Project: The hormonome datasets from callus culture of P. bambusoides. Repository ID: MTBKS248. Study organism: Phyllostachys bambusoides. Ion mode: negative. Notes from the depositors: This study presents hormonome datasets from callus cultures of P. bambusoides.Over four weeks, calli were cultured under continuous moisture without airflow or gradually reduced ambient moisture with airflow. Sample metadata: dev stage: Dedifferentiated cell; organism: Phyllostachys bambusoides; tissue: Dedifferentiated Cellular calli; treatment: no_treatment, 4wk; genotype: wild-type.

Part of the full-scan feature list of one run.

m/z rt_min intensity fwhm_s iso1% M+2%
269.249 13.98 1.3e3 3 - -
269.059 13.99 2.2e3 8 - -
269.123 14.00 2.8e3 9 - -
269.006 14.03 1.3e3 5 - -
269.249 14.04 1.2e3 2 - -
262.976 14.06 9.7e2 3 - -
268.999 14.07 1.1e4 7 - -
263.150 14.07 7.6e3 11 - -
263.140 14.08 3.3e3 7 - -
269.082 14.10 1.8e3 2 - -
269.249 14.10 1.0e3 2 - -
263.056 14.11 2.1e3 6 - -
263.068 14.16 1.5e3 4 - -
269.006 14.18 1.2e3 4 - -
268.980 14.19 2.4e3 4 - -
263.035 14.20 1.3e3 2 - -
262.935 14.25 2.4e3 19 - -
263.035 14.26 1.6e3 10 - -
263.041 14.26 1.5e3 15 - -
269.176 14.27 2.2e5 6 - -
263.177 14.27 4.7e3 6 - -
263.068 14.29 1.1e3 3 - -
269.067 14.29 1.4e3 9 - -
263.104 14.32 1.4e4 7 - -
269.017 14.35 2.6e3 3 - -
269.006 14.35 1.0e3 3 - -
269.249 14.38 1.0e3 2 - -
268.999 14.41 2.8e3 8 - -
269.129 14.42 1.4e3 3 - -
268.992 14.42 1.2e3 2 - -
263.006 14.43 2.6e4 7 - -
263.140 14.44 4.7e3 6 - -
269.005 14.45 1.3e3 3 - -
269.082 14.45 1.3e3 7 - -
269.249 14.46 1.0e3 3 - -
269.067 14.47 2.2e3 4 - -
263.068 14.49 1.3e3 5 - -
269.123 14.49 1.7e3 3 - -
209.072 14.52 4.2e3 3 - -
214.003 14.52 1.3e3 6 - -
209.061 14.53 1.2e3 2 - -
209.155 14.55 1.1e3 3 - -
214.153 14.56 1.2e3 4 - -
214.072 14.58 1.1e3 2 - -
209.094 14.60 5.6e3 98 - -
209.101 14.60 1.2e3 6 - -
214.117 14.61 9.2e4 5 - -
209.077 14.65 5.1e3 6 - -
214.133 14.65 4.3e3 3 - -
214.145 14.69 1.4e6 6 - -
209.057 14.72 1.8e3 3 - -
214.036 14.76 7.9e2 2 - -
209.067 14.76 1.2e4 149 - -
214.088 14.81 7.5e2 3 - -
209.101 14.90 2.3e4 8 - -
214.003 14.90 1.8e3 18 - -
214.109 14.93 2.4e4 8 - -
214.063 14.98 1.5e3 8 - -
209.057 15.03 1.3e3 6 - -
214.072 15.06 9.9e2 2 - -
209.082 15.08 2.9e4 10 - -
214.149 15.17 5.8e5 6 - -
214.072 15.21 1.1e3 5 - -
209.020 15.21 7.0e2 2 - -
209.119 15.24 3.2e4 8 - -
209.101 15.28 7.6e2 3 - -
214.063 15.31 2.0e3 10 - -
209.013 15.35 1.6e3 2 - -
209.155 15.35 1.4e3 6 - -
214.080 15.36 1.1e3 2 - -
214.036 15.40 6.2e2 2 - -
214.091 15.41 4.1e3 5 - -
214.003 15.42 1.6e3 6 - -
209.020 15.47 9.5e2 2 - -
214.063 15.49 1.4e3 3 - -
209.155 15.51 1.1e3 9 - -
209.013 15.52 1.4e3 8 - -
214.072 15.53 1.3e3 11 - -
209.057 15.61 1.8e3 26 - -
209.013 15.63 1.2e3 3 - -
214.003 15.64 1.7e3 16 - -
209.059 15.65 1.8e3 3 - -
209.101 15.65 6.2e2 3 - -
209.155 15.70 1.3e3 4 - -
209.101 15.71 9.8e2 3 - -
214.063 15.74 1.3e3 4 - -
214.081 15.74 9.8e2 2 - -
209.046 15.75 5.8e3 149 - -
214.036 15.79 6.9e2 3 - -
209.013 15.84 1.7e3 12 - -
214.154 15.85 1.6e3 5 - -
214.080 15.89 1.2e3 4 - -
209.101 15.92 1.0e5 8 - -
208.984 15.94 1.8e3 20 - -
209.020 15.99 7.7e2 2 - -
214.154 15.99 1.3e3 9 - -
214.181 16.01 1.1e3 4 - -
214.063 16.04 1.4e3 16 - -
214.072 16.05 1.0e3 2 - -
213.952 16.06 9.9e2 2 - -
209.082 16.12 2.7e5 7 - -
209.101 16.13 1.8e5 7 - -
214.072 16.14 1.2e3 5 - -
214.080 16.16 1.0e3 4 - -
214.063 16.17 1.3e3 4 - -
214.072 16.19 1.3e3 5 - -
214.063 16.26 1.6e3 7 - -
209.013 16.28 1.4e3 3 - -
209.155 16.28 1.3e3 9 - -
214.003 16.32 1.9e3 11 - -
209.021 16.35 8.4e2 3 - -
214.072 16.41 1.2e3 4 - -
209.057 16.41 1.3e3 5 - -
209.155 16.41 9.5e2 5 - -
209.020 16.41 8.1e2 2 - -
214.063 16.43 1.3e3 8 - -
214.145 16.47 7.8e4 7 - -
209.155 16.56 9.9e2 7 - -
209.101 16.66 1.3e3 5 - -
209.057 16.67 1.9e3 17 - -
214.153 16.69 3.4e3 7 - -
214.003 16.69 1.7e3 8 - -
214.063 16.69 1.7e3 10 - -
209.021 16.75 9.9e2 3 - -
214.036 16.76 8.4e2 4 - -
208.985 16.77 1.9e3 6 - -
209.101 16.77 1.4e3 14 - -
214.080 16.78 8.7e2 3 - -
209.013 16.78 1.5e3 9 - -
208.940 16.84 4.1e3 87 - -
209.155 16.86 1.8e3 9 - -
209.014 16.86 1.2e3 5 - -
214.073 16.87 1.4e3 2 - -
209.021 16.90 1.4e3 4 - -
214.081 16.91 8.2e2 2 - -
214.003 16.92 1.6e3 5 - -
209.005 16.94 7.1e3 149 - -
214.063 16.98 1.5e3 3 - -
214.072 16.98 9.7e2 6 - -
331.071 17.03 3.8e3 5 - -
333.183 17.03 3.1e3 5 - -
333.229 17.03 3.1e3 6 - -
331.119 17.05 2.2e4 6 - -
333.120 17.05 3.5e3 13 - -
331.140 17.05 8.8e3 29 - -
333.219 17.06 1.5e3 3 - -
333.147 17.09 3.4e3 9 - -
333.111 17.11 1.3e3 2 - -
331.131 17.12 1.7e3 5 - -
331.188 17.12 1.5e3 2 - -
333.156 17.15 5.7e3 54 - -
333.208 17.16 2.1e3 7 - -
333.051 17.17 1.7e3 3 - -
331.167 17.21 3.2e3 3 - -
333.111 17.24 1.4e3 2 - -
331.119 17.24 4.5e4 7 - -
330.984 17.28 1.9e3 4 - -
333.023 17.30 1.2e3 2 - -
333.111 17.36 2.3e3 4 - -
331.223 17.36 7.3e3 4 - -
333.229 17.37 2.8e3 20 - -
333.182 17.37 1.9e3 2 - -
331.131 17.40 2.3e3 5 - -
331.104 17.44 4.9e3 29 - -
333.031 17.45 7.0e3 8 - -
331.214 17.48 4.8e4 11 - -
331.240 17.50 3.9e6 8 - -
333.245 17.51 2.8e4 8 - -
333.192 17.57 4.5e4 8 - -
331.192 17.60 5.3e3 6 - -
331.120 17.60 3.3e3 6 - -
333.100 17.63 2.2e3 5 - -
330.984 17.63 1.6e3 3 - -
333.084 17.63 8.9e2 2 - -
333.245 17.68 1.7e4 6 - -
331.240 17.68 2.2e6 7 - -
331.167 17.73 3.6e3 4 - -
333.022 17.76 1.6e3 2 - -
331.104 17.78 5.6e3 33 - -
330.983 17.81 1.3e3 5 - -
333.031 17.82 1.9e3 5 - -
331.260 17.85 6.0e3 5 - -
331.193 17.86 1.8e3 7 - -
333.182 17.88 2.2e3 10 - -
333.120 17.89 4.0e3 40 - -
333.110 17.89 1.3e3 3 - -
331.177 17.91 7.0e4 16 - -
331.070 17.94 3.0e3 6 - -
333.099 17.97 3.6e3 2 - -
331.095 17.98 2.7e3 10 - -
331.192 17.98 2.2e3 3 - -
333.168 18.00 2.3e6 7 - -
330.984 18.06 2.3e3 16 - -
331.193 18.07 1.7e3 8 - -
333.229 18.08 2.3e3 2 - -
333.120 18.08 3.3e3 10 - -
331.140 18.15 1.0e4 19 - -
333.207 18.17 1.2e3 3 - -
331.249 18.19 3.4e4 7 - -
333.075 18.20 3.0e3 2 - -
